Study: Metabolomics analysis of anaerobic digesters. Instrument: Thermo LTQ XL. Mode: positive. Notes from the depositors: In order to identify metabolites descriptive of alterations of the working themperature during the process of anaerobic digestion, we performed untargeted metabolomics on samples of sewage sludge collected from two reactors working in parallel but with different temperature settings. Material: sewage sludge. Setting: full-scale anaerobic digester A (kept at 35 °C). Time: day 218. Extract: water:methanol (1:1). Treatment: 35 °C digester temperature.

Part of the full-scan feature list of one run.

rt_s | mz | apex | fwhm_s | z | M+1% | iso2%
605 | 305.058 | 2.2e4 | 8 | - | - | -
605 | 343.020 | 1.9e4 | 14 | - | - | -
605 | 414.321 | 1.7e4 | 9 | - | - | -
605 | 99.091 | 1.1e4 | 12 | - | - | -
606 | 146.093 | 2.5e4 | 4 | - | - | -
606 | 382.041 | 1.7e4 | 11 | - | - | -
606 | 331.171 | 1.4e4 | 17 | - | - | -
606 | 77.004 | 1.3e4 | 26 | - | - | -
606 | 151.096 | 1.2e4 | 26 | - | - | -
606 | 401.035 | 1.2e4 | 5 | - | - | -
606 | 199.180 | 1.1e4 | 11 | - | - | -
606 | 168.122 | 8.8e3 | 16 | - | - | -
607 | 286.121 | 9.0e4 | 20 | - | - | -
607 | 364.091 | 3.8e4 | 58 | - | - | -
607 | 286.094 | 1.9e4 | 19 | - | - | -
607 | 222.112 | 1.6e4 | 13 | - | - | -
607 | 269.106 | 1.5e4 | 37 | - | - | -
608 | 325.049 | 1.7e5 | 29 | - | - | -
609 | 341.023 | 2.7e5 | 28 | - | - | -
610 | 449.216 | 3.2e5 | 9 | 1 | 11 | 9
610 | 74.096 | 2.4e5 | 34 | - | - | -
610 | 281.189 | 4.7e4 | 10 | - | - | -
610 | 571.219 | 3.2e4 | 14 | - | - | -
610 | 553.208 | 2.9e4 | 16 | 1 | 45 | -
610 | 165.106 | 2.7e4 | 10 | - | - | -
610 | 170.128 | 2.4e4 | 28 | - | - | -
610 | 382.042 | 2.2e4 | 13 | - | - | -
610 | 144.101 | 1.9e4 | 15 | - | - | -
610 | 450.213 | 1.8e4 | 8 | - | - | -
610 | 81.987 | 1.6e4 | 11 | - | - | -
610 | 306.264 | 1.4e4 | 9 | - | - | -
610 | 270.093 | 1.3e4 | 30 | - | - | -
610 | 268.091 | 9.1e3 | 5 | - | - | -
611 | 346.163 | 7.9e4 | 12 | - | - | -
611 | 224.070 | 1.9e4 | 19 | - | - | -
611 | 226.122 | 1.4e4 | 13 | - | - | -
611 | 166.116 | 1.2e4 | 19 | - | - | -
611 | 331.154 | 9.1e3 | 8 | - | - | -
612 | 116.070 | 2.4e5 | 4 | - | - | -
612 | 64.015 | 2.1e5 | 7 | - | - | -
612 | 277.052 | 2.4e4 | 14 | - | - | -
612 | 164.140 | 2.1e4 | 17 | - | - | -
612 | 269.100 | 1.9e4 | 18 | - | - | -
613 | 263.178 | 5.7e4 | 10 | - | - | -
613 | 146.094 | 2.8e4 | 15 | - | - | -
613 | 327.045 | 1.7e4 | 29 | - | - | -
613 | 146.099 | 1.4e4 | 28 | - | - | -
614 | 401.177 | 1.1e5 | 9 | 1 | 14 | -
614 | 229.154 | 3.2e4 | 9 | - | - | -
614 | 363.005 | 2.1e4 | 17 | - | - | -
614 | 378.979 | 1.6e4 | 13 | - | - | -
614 | 391.284 | 1.3e4 | 60 | - | - | -
614 | 347.031 | 9.5e3 | 8 | - | - | -
614 | 176.139 | 1.5e5 | 10 | 1 | 9 | -
614 | 192.141 | 1.0e5 | 25 | - | - | -
614 | 330.151 | 5.5e4 | 11 | - | - | -
614 | 246.206 | 3.4e4 | 18 | - | - | -
614 | 114.091 | 1.9e4 | 29 | - | - | -
614 | 514.259 | 1.2e4 | 6 | - | - | -
614 | 290.106 | 9.4e3 | 8 | - | - | -
615 | 64.015 | 3.6e5 | 4 | - | - | -
615 | 609.175 | 1.2e5 | 12 | 1 | 21 | 18
615 | 158.996 | 3.7e4 | 11 | - | - | -
615 | 458.636 | 2.8e4 | 6 | - | - | -
615 | 101.071 | 2.8e4 | 20 | - | - | -
615 | 256.939 | 2.3e4 | 14 | - | - | -
615 | 201.026 | 2.1e4 | 19 | - | - | -
615 | 447.639 | 1.1e4 | 6 | - | - | -
616 | 164.106 | 1.1e5 | 13 | - | - | -
616 | 181.028 | 7.2e4 | 19 | - | - | -
616 | 164.119 | 2.8e4 | 15 | - | - | -
616 | 237.944 | 1.6e4 | 14 | - | - | -
616 | 324.060 | 1.5e4 | 7 | - | - | -
616 | 207.159 | 1.5e4 | 26 | - | - | -
616 | 214.084 | 1.4e4 | 24 | - | - | -
616 | 601.188 | 1.2e4 | 9 | - | - | -
616 | 347.166 | 9.8e3 | 12 | - | - | -
617 | 124.086 | 1.9e4 | 39 | - | - | -
617 | 286.183 | 1.5e4 | 25 | - | - | -
617 | 130.058 | 1.0e4 | 11 | - | - | -
617 | 75.099 | 8.1e3 | 8 | - | - | -
618 | 286.089 | 1.7e4 | 8 | - | - | -
618 | 572.159 | 1.3e4 | 24 | - | - | -
618 | 594.202 | 1.1e4 | 11 | - | - | -
619 | 178.125 | 4.9e4 | 24 | - | - | -
619 | 150.094 | 2.2e4 | 35 | - | - | -
619 | 164.119 | 2.1e4 | 7 | - | - | -
620 | 123.091 | 1.5e5 | 19 | - | - | -
620 | 140.001 | 9.3e4 | 20 | - | - | -
620 | 164.106 | 6.7e4 | 5 | - | - | -
620 | 136.940 | 4.1e4 | 12 | - | - | -
620 | 204.141 | 3.2e4 | 17 | - | - | -
620 | 218.033 | 2.6e4 | 11 | - | - | -
620 | 196.952 | 2.5e4 | 12 | - | - | -
620 | 183.047 | 1.8e4 | 16 | - | - | -
621 | 165.109 | 3.9e5 | 4 | - | - | -
621 | 74.096 | 2.4e5 | 10 | - | - | -
621 | 309.098 | 4.8e4 | 12 | - | - | -
621 | 289.113 | 3.1e4 | 11 | - | - | -
621 | 81.987 | 2.1e4 | 16 | - | - | -
